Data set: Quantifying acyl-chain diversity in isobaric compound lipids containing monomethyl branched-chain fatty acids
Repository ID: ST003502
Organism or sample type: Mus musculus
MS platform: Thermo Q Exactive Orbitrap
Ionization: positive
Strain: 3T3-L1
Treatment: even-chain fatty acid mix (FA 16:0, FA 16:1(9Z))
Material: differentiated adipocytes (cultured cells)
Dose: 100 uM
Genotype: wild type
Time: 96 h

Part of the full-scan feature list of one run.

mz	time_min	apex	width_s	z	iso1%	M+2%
814.5332	20.18	7.6e5	7	1	49	-
858.5973	20.18	4.2e5	5	1	55	-
560.5005	20.19	2.3e6	5	1	38	9
764.5731	20.19	1.4e6	10	-	-	-
625.6236	20.19	9.5e5	5	1	46	-
587.4644	20.19	5.7e5	14	-	-	-
639.6393	20.19	5.0e5	5	1	40	-
802.5713	20.19	4.0e5	6	-	-	-
684.2025	20.21	2.0e6	9	1	58	42
779.6028	20.21	5.4e5	5	1	26	-
776.5576	20.22	1.7e6	8	1	57	-
584.5606	20.22	1.4e6	7	1	38	7
692.5216	20.22	1.4e6	7	1	45	10
780.5529	20.22	6.3e5	7	1	55	-
808.5819	20.24	3.0e6	8	1	56	-
608.5243	20.24	1.4e6	10	1	46	10
696.6489	20.24	5.1e5	7	1	47	-
824.6152	20.25	2.2e6	9	1	52	16
790.5712	20.25	7.7e5	5	1	48	-
772.5244	20.25	5.1e5	6	1	49	-
752.6009	20.25	4.3e5	7	1	38	-
766.5342	20.27	1.3e6	7	1	52	-
1504.1330	20.27	7.3e5	8	1	97	53
782.6048	20.27	6.4e5	10	-	-	-
727.5458	20.28	1.9e6	10	-	-	-
820.5818	20.28	6.6e5	7	1	61	-
1584.1934	20.28	4.0e5	4	1	98	37
728.6027	20.29	3.4e6	6	1	42	13
740.5197	20.29	2.2e6	10	1	39	-
710.5925	20.29	1.7e6	6	1	46	16
756.5532	20.29	1.3e6	9	1	43	-
818.6046	20.29	1.2e6	7	1	50	-
1462.0844	20.29	9.8e5	7	1	85	48
603.5342	20.29	9.6e5	8	1	50	-
632.5243	20.29	4.9e5	7	1	57	-
548.5401	20.29	4.8e5	5	1	45	-
1530.1446	20.29	4.0e5	7	1	81	69
564.5345	20.31	9.1e5	6	1	44	-
658.5399	20.31	3.8e5	7	1	28	-
1486.0833	20.32	3.5e6	5	1	103	48
577.5184	20.32	3.1e6	8	1	40	10
1436.0685	20.32	1.4e6	7	1	89	40
546.5242	20.32	1.2e6	6	1	40	-
1512.0990	20.32	9.8e5	5	1	111	43
1554.1472	20.32	8.0e5	4	1	68	44
819.6580	20.32	6.7e5	9	-	-	-
805.6424	20.32	5.1e5	8	1	55	-
1536.0987	20.34	2.6e6	4	1	86	42
627.5341	20.34	2.5e6	6	1	40	-
855.6578	20.34	6.4e5	6	1	53	-
1508.0671	20.34	5.0e5	7	1	98	49
848.6159	20.34	4.7e5	6	1	63	-
790.5345	20.35	3.1e6	8	1	48	-
714.5430	20.35	2.3e6	7	1	44	14
862.6312	20.35	8.2e5	6	1	61	-
869.6732	20.35	7.4e5	7	1	43	28
1456.0720	20.35	5.8e5	6	1	71	-
1516.1309	20.35	4.9e5	9	1	76	43
1562.1138	20.35	4.5e5	4	1	84	-
733.6213	20.37	4.2e6	6	1	49	12
809.6513	20.37	1.1e6	10	1	51	-
822.6351	20.37	8.9e5	6	1	48	-
816.5503	20.37	4.1e5	7	1	36	-
836.6151	20.38	3.2e6	7	1	54	-
764.5573	20.39	1.6e6	5	1	55	-
1542.1469	20.41	7.7e5	8	1	91	50
740.5551	20.42	2.0e6	9	-	-	-
1492.1699	20.42	1.3e6	6	1	107	57
1522.1820	20.42	7.2e5	7	1	120	53
570.5086	20.44	4.3e6	6	1	42	9
1548.1950	20.44	4.0e6	5	1	99	49
535.4717	20.44	2.6e6	6	1	34	-
838.6300	20.44	1.6e6	9	1	49	12
766.5724	20.44	1.5e6	9	1	44	-
834.5968	20.44	1.1e6	8	1	52	-
299.2574	20.44	1.1e6	6	1	30	-
605.5499	20.44	9.2e5	15	1	54	-
1518.1851	20.44	9.1e5	7	1	114	-
1586.2096	20.44	6.4e5	6	1	102	46
792.5894	20.44	4.7e5	8	1	69	-
553.4827	20.44	4.6e5	7	1	44	-
311.2575	20.45	1.8e6	7	1	18	-
561.4874	20.45	1.6e6	6	1	32	-
575.4641	20.45	1.4e6	7	1	37	-
782.5680	20.45	1.2e6	9	1	52	-
1570.1746	20.45	6.1e5	5	1	66	-
821.6228	20.45	5.2e5	10	-	-	-
579.4976	20.45	4.4e5	6	1	32	-
540.5342	20.48	1.9e6	5	1	39	5
325.2732	20.48	8.7e5	7	1	33	-
766.5347	20.48	6.7e5	11	-	-	-
1526.1524	20.48	5.3e5	5	1	92	42
745.6221	20.49	3.3e6	7	-	-	-
774.5415	20.49	1.9e6	13	1	44	-
601.4801	20.49	1.2e6	7	1	42	11
1520.2004	20.49	7.8e5	9	1	75	-
794.6046	20.51	3.9e6	7	1	53	-
778.5719	20.51	2.7e6	8	1	47	-
824.6156	20.51	1.4e6	5	1	45	-
820.6185	20.51	8.0e5	11	-	-	-
1500.1396	20.51	5.2e5	4	1	98	-
585.5232	20.52	4.9e5	7	1	33	-
486.2974	20.52	4.4e5	7	-	-	-
798.5418	20.54	5.7e5	7	1	49	-
808.6429	20.54	5.3e5	6	-	-	-
1478.0948	20.54	5.1e5	6	1	77	46
572.4876	20.54	4.8e5	8	-	-	-
596.6087	20.55	4.1e6	7	1	44	10
768.5870	20.55	2.4e6	9	1	46	-
748.5251	20.55	2.2e6	8	1	50	-
797.6527	20.55	2.2e6	7	1	53	10
581.5723	20.55	1.7e6	7	-	-	-
281.2946	20.55	1.3e6	5	1	22	-
1074.0634	20.55	1.2e6	5	1	77	28
742.5691	20.55	1.1e6	13	1	38	-
575.4908	20.55	6.8e5	6	1	37	-
568.5772	20.55	4.1e5	4	1	36	-
1096.0449	20.57	9.7e5	5	1	74	43
680.5819	20.57	7.2e5	9	1	55	-
694.5971	20.57	5.2e5	10	1	43	-
652.5507	20.58	3.4e6	7	1	40	12
629.4747	20.58	2.2e6	6	1	43	8
658.5398	20.58	2.0e6	6	1	45	14
663.4951	20.58	8.9e5	5	1	46	-
666.5660	20.58	8.7e5	7	1	43	22
353.2679	20.58	6.5e5	8	1	22	-
595.5880	20.58	6.2e5	8	-	-	-
684.5534	20.58	5.9e5	8	1	46	-
790.5596	20.58	5.8e5	15	-	-	-
645.4479	20.58	5.3e5	7	1	47	-
603.4591	20.58	4.2e5	8	1	37	-
638.5360	20.58	3.9e5	7	-	-	-
708.6133	20.58	3.9e5	8	1	47	-
534.5243	20.61	1.9e6	6	1	36	-
552.5344	20.61	1.0e6	7	1	45	-
630.6176	20.61	4.8e5	6	1	51	-
794.5688	20.62	2.2e6	7	1	55	-
764.5731	20.62	1.8e6	7	1	55	-
1263.8300	20.62	1.5e6	7	1	72	29
758.5655	20.62	1.4e6	15	-	-	-
706.5374	20.62	1.0e6	6	1	30	-
532.4391	20.62	1.0e6	10	1	34	-
822.7529	20.62	8.7e5	6	-	-	-
1285.8119	20.62	7.9e5	7	1	85	30
751.5620	20.62	7.1e5	18	-	-	-
850.7843	20.62	6.5e5	7	1	63	-
810.6808	20.62	6.0e5	6	1	52	39
860.6133	20.62	5.9e5	6	1	44	-
710.5925	20.64	1.8e6	11	1	49	13
515.4123	20.64	1.6e6	10	1	30	-
735.6601	20.64	7.0e5	9	1	51	-
634.5397	20.64	6.8e5	6	1	46	14
792.6705	20.64	6.6e5	10	1	56	-
560.4706	20.64	5.8e5	8	1	31	-
803.5429	20.64	4.1e5	14	1	61	-
568.5657	20.65	3.8e6	7	1	37	10
796.6210	20.65	2.4e6	7	1	43	-
754.5349	20.65	2.0e6	6	1	49	-
771.6375	20.65	7.3e5	8	-	-	-
778.6546	20.65	4.4e5	9	1	67	-
834.5976	20.67	4.1e6	6	1	52	-
741.5626	20.67	1.6e6	11	-	-	-
465.3571	20.67	1.4e6	10	1	31	-
764.6397	20.67	1.3e6	9	1	53	-
591.5342	20.67	9.8e5	7	1	40	-
782.6048	20.67	6.6e5	7	1	57	-
806.6866	20.67	4.8e5	9	1	52	16
792.5515	20.67	4.2e5	10	1	45	-
770.5689	20.68	4.2e6	9	1	48	13
676.5267	20.68	1.0e6	7	1	47	-
750.5397	20.70	6.6e5	7	1	48	-
724.5247	20.71	1.7e6	8	1	45	-
740.5583	20.71	1.7e6	9	-	-	-
561.5237	20.71	4.8e5	9	1	31	-
1259.7958	20.71	4.6e5	6	1	64	-
760.6204	20.71	4.1e5	10	1	76	-
804.5888	20.71	3.8e5	7	1	40	-
758.2213	20.72	3.4e6	6	1	63	51
650.5349	20.72	1.5e6	6	1	46	-
1237.8149	20.72	7.1e5	8	1	70	-
774.5415	20.74	1.9e6	6	1	41	-
782.5690	20.74	1.0e6	8	1	44	-
734.6036	20.74	8.7e5	8	1	46	-
800.5562	20.75	5.3e5	7	1	47	-
784.5826	20.77	2.1e6	8	1	48	-
1490.1512	20.77	5.5e5	6	1	115	66
1550.2096	20.78	2.5e6	5	1	93	52
1540.1667	20.78	1.1e6	6	1	114	72
1602.2388	20.78	4.6e5	7	1	101	-
811.0978	20.78	4.1e5	6	-	-	-
826.6298	20.80	1.1e6	7	1	46	16
826.5711	20.81	1.5e6	8	1	54	25
797.6233	20.81	1.0e6	6	-	-	-
705.5586	20.81	8.9e5	11	1	26	-
732.5889	20.81	8.6e5	7	1	66	-
822.6334	20.81	8.4e5	5	1	56	-
1598.2066	20.81	8.3e5	4	1	97	54
784.6209	20.81	4.7e5	6	-	-	-
1204.9066	20.81	4.6e5	4	-	-	-
634.5395	20.83	2.0e6	6	1	49	-
758.6053	20.83	1.0e6	9	-	-	-
523.4716	20.83	9.5e5	7	1	37	-
558.5091	20.83	7.7e5	6	-	-	-
563.6232	20.83	5.7e5	7	1	56	-
617.5142	20.83	3.8e5	3	-	-	-
758.5686	20.84	9.5e5	9	-	-	-
285.2418	20.84	6.9e5	6	-	-	-
563.4639	20.84	5.7e5	7	-	-	-
559.5122	20.84	5.5e5	5	-	-	-
639.4965	20.84	5.0e5	5	1	37	-
643.5289	20.84	4.0e5	6	1	30	-
796.5836	20.85	4.0e6	7	1	56	15
660.5552	20.85	3.2e6	6	1	51	11
567.4978	20.85	3.0e6	6	1	39	9
760.5856	20.85	3.0e6	3	1	42	-
261.1481	20.85	5.4e5	197	-	-	-
686.5722	20.85	4.8e5	7	1	52	-
593.5133	20.87	2.0e6	6	1	45	10
605.4539	20.87	1.8e6	6	1	39	11
638.5690	20.87	1.3e6	5	1	38	-
631.4693	20.87	1.1e6	6	1	43	-
1558.1792	20.87	8.7e5	5	1	113	60
1155.9696	20.87	7.2e5	5	1	65	27
754.6181	20.87	7.1e5	5	1	51	-
629.5494	20.87	6.9e5	6	1	55	-
626.5710	20.87	6.3e5	5	-	-	-
665.5101	20.87	5.9e5	6	1	56	-
640.5856	20.87	5.8e5	5	-	-	-
652.5874	20.87	4.5e5	4	-	-	-
864.6482	20.87	4.3e5	9	-	-	-
688.5502	20.87	4.1e5	7	1	56	-
766.5749	20.88	8.6e5	7	1	58	-
838.6322	20.88	5.2e5	7	1	40	-
698.2553	20.88	4.8e5	4	3	80	-
1181.9873	20.88	4.1e5	6	1	78	40
676.5507	20.88	4.1e5	17	-	-	-
1540.1309	20.88	4.1e5	3	1	76	-
822.6593	20.90	2.3e6	5	1	51	34
792.5510	20.90	2.0e6	7	1	47	-
781.6211	20.90	1.3e6	7	1	54	16
726.5665	20.90	5.8e5	5	-	-	-
586.5040	20.91	9.6e5	9	1	43	10
798.6363	20.91	9.2e5	8	1	44	-
836.6137	20.91	7.5e5	7	1	59	-
844.6402	20.91	5.8e5	7	1	45	-
679.4304	20.91	3.8e5	8	1	49	-
833.6499	20.93	3.7e6	7	1	56	13
740.5586	20.93	3.0e6	7	1	53	-
367.2837	20.93	1.4e6	7	1	26	-
734.6052	20.93	1.1e6	7	1	43	-
580.6027	20.93	7.9e5	7	1	35	-
547.4711	20.93	5.1e5	7	-	-	-
680.5821	20.94	2.0e6	7	1	40	20
694.5977	20.94	2.0e6	8	1	49	20
659.4643	20.94	1.2e6	6	1	46	13
708.6131	20.94	1.2e6	8	1	51	13
722.6289	20.94	1.0e6	6	1	47	-
617.4750	20.95	1.6e6	8	1	40	10
766.6186	20.95	1.1e6	9	1	57	27
762.5415	20.95	4.1e5	5	1	46	-
776.6157	20.97	3.1e6	10	1	51	-
759.5755	20.97	5.7e5	12	-	-	-
634.4520	20.97	3.9e5	14	1	37	-
551.5508	20.98	1.8e6	7	1	37	9
720.5534	20.98	1.3e6	6	1	39	12
652.6709	20.98	1.1e6	7	1	41	10
435.3214	20.98	6.7e5	29	-	-	-
639.6588	20.98	4.1e5	10	1	25	-
588.5323	21.00	1.3e6	6	1	42	-
752.6390	21.00	6.3e5	12	1	49	-
782.6511	21.00	4.4e5	6	1	62	29
768.5511	21.01	3.9e6	8	1	46	-
566.5504	21.01	3.5e6	5	1	40	9
724.6083	21.01	2.0e6	11	1	57	15
605.5504	21.01	1.3e6	7	1	38	11
750.6236	21.01	1.3e6	9	1	57	-
636.5558	21.01	9.9e5	10	1	53	-
784.5843	21.01	8.7e5	8	1	54	-
1492.1327	21.01	7.0e5	5	1	80	43
778.5741	21.01	5.8e5	8	1	68	-
790.5300	21.01	5.3e5	10	1	55	-
841.6497	21.01	5.0e5	6	-	-	-
847.6891	21.01	4.5e5	7	1	36	-
807.6351	21.03	2.2e6	7	1	53	12
796.6207	21.03	1.2e6	6	1	47	-
641.5117	21.03	4.4e5	14	1	48	-
1514.1128	21.03	4.2e5	5	1	81	53
465.3576	21.03	4.2e5	12	1	25	-
780.5898	21.06	2.4e6	8	1	49	-
778.6168	21.07	2.5e6	6	1	46	-
756.6340	21.07	1.7e6	6	1	48	12
776.5574	21.07	9.5e5	9	1	48	-
716.5584	21.09	1.9e6	8	1	52	-
664.5507	21.09	1.9e6	8	1	43	-
422.3260	21.09	4.8e5	65	-	-	-
692.5825	21.09	4.0e5	7	1	50	-
437.3451	21.10	2.6e6	68	1	18	-
830.6482	21.10	1.2e6	8	1	52	12
451.3607	21.10	9.9e5	68	-	-	-
808.6661	21.10	5.5e5	7	1	55	-
660.5556	21.13	1.2e6	7	1	37	-
429.2398	21.13	1.1e6	20	1	28	-
803.5427	21.13	7.1e5	17	1	51	17
665.5109	21.13	6.1e5	6	1	43	-
574.5556	21.14	7.9e5	6	1	43	-
702.5665	21.14	6.2e5	7	1	54	-
592.5661	21.14	5.5e5	6	1	49	-
802.6316	21.16	3.4e6	10	1	48	-
450.3572	21.16	3.2e6	199	-	-	-
821.6509	21.16	1.5e6	7	1	54	15
840.6474	21.16	1.2e6	7	1	53	16
798.6369	21.16	7.9e5	10	-	-	-
824.6133	21.16	6.3e5	10	1	42	-
385.2735	21.17	4.7e5	5	1	29	-
761.6529	21.17	4.1e5	6	1	42	-
577.4800	21.19	2.1e6	6	1	35	11
832.2402	21.19	1.6e6	6	1	74	64
772.6210	21.19	1.2e6	10	1	48	-
605.5840	21.19	8.3e5	6	1	41	-
746.6049	21.19	6.1e5	6	1	44	-
804.6344	21.20	1.3e6	9	1	40	9
537.4875	21.20	1.2e6	6	1	39	-
299.2576	21.20	1.2e6	6	1	15	-
572.5244	21.20	1.1e6	6	1	39	11
648.5562	21.20	8.2e5	6	1	51	11
619.4694	21.20	4.1e5	8	1	39	-
563.5030	21.22	2.4e6	6	1	45	9
313.2732	21.22	1.2e6	6	1	20	-
325.2732	21.22	1.2e6	5	1	17	-
782.6496	21.22	7.5e5	7	1	56	18
521.4562	21.22	6.4e5	8	1	36	-
581.5134	21.22	5.2e5	7	1	43	-
653.5093	21.22	5.1e5	4	1	55	-
381.2993	21.23	4.3e6	6	1	25	4
673.4797	21.23	3.1e6	6	1	44	16
624.5559	21.23	2.9e6	5	1	40	-
780.5897	21.23	2.3e6	6	1	52	-
629.5112	21.23	1.6e6	6	1	43	-
339.2888	21.23	1.0e6	6	1	21	-
589.5187	21.23	6.4e5	7	1	46	-
802.5733	21.23	5.4e5	7	1	43	-
722.6287	21.24	3.7e6	7	1	52	13
736.6443	21.24	2.6e6	7	1	55	-
666.5657	21.24	1.7e6	7	1	47	-
547.4716	21.24	1.5e6	6	1	37	-
327.2889	21.24	4.0e5	7	-	-	-
776.5559	21.26	2.1e6	6	1	45	-
768.5892	21.26	6.2e5	7	-	-	-
798.5389	21.26	5.3e5	6	1	42	-
311.2574	21.26	3.9e5	7	-	-	-
786.5986	21.27	4.1e5	6	-	-	-
773.6529	21.29	1.8e6	8	1	30	-
748.6204	21.29	1.7e6	8	1	49	-
712.6077	21.29	1.6e6	10	1	46	16
743.5789	21.30	2.8e6	12	1	50	15
467.3728	21.30	8.4e5	11	1	38	-
367.2835	21.30	5.6e5	6	1	25	-
795.6363	21.30	4.0e5	7	-	-	-
655.5675	21.32	2.6e6	13	1	29	7
683.6004	21.32	8.4e5	14	1	31	-
647.4647	21.32	8.2e5	13	1	51	14
605.4747	21.32	3.9e5	14	1	45	-
600.5194	21.33	3.7e6	8	1	39	9
696.6119	21.33	1.3e6	13	1	47	13
711.6319	21.33	4.7e5	14	1	17	-
764.6393	21.34	3.2e6	11	1	55	-
798.6002	21.34	2.0e6	6	1	54	15
465.3572	21.34	1.4e6	11	1	27	-
1265.8457	21.34	1.3e6	8	1	87	30
769.5941	21.34	1.1e6	13	1	57	-
774.6349	21.34	1.1e6	14	1	66	23
353.2680	21.34	1.0e6	7	1	21	-
1287.8271	21.34	1.0e6	8	1	78	29
355.2835	21.34	7.5e5	14	-	-	-
818.6499	21.34	6.8e5	13	1	47	-
549.4876	21.34	6.7e5	9	1	47	-
632.6341	21.34	6.2e5	6	-	-	-
812.6975	21.34	6.0e5	7	1	45	-
796.6647	21.34	5.6e5	5	1	42	-
808.7016	21.34	5.6e5	12	1	60	-
778.6549	21.34	5.2e5	9	1	56	-
820.5814	21.34	4.3e5	7	1	50	-
282.2786	21.36	2.4e6	7	1	17	-
310.3098	21.36	2.2e6	7	1	22	-
766.6547	21.36	1.5e6	12	1	50	-
972.7340	21.36	1.1e6	6	1	58	29
824.6523	21.36	7.6e5	7	1	40	-
794.6857	21.36	7.5e5	10	1	55	-
603.5221	21.36	7.3e5	7	1	43	-
662.5715	21.36	6.8e5	8	1	50	14
792.6705	21.36	5.1e5	12	1	63	-
596.6095	21.36	4.0e5	6	1	48	-
624.6402	21.37	4.2e6	7	1	46	9
678.5659	21.37	3.3e6	10	1	44	-
1152.1081	21.37	1.8e6	5	1	77	36
609.6038	21.37	1.4e6	7	-	-	-
994.7158	21.37	9.0e5	7	1	56	21
281.2946	21.37	8.0e5	7	1	16	-
1130.1268	21.37	6.2e5	5	1	86	35
686.5712	21.37	6.0e5	6	1	48	27
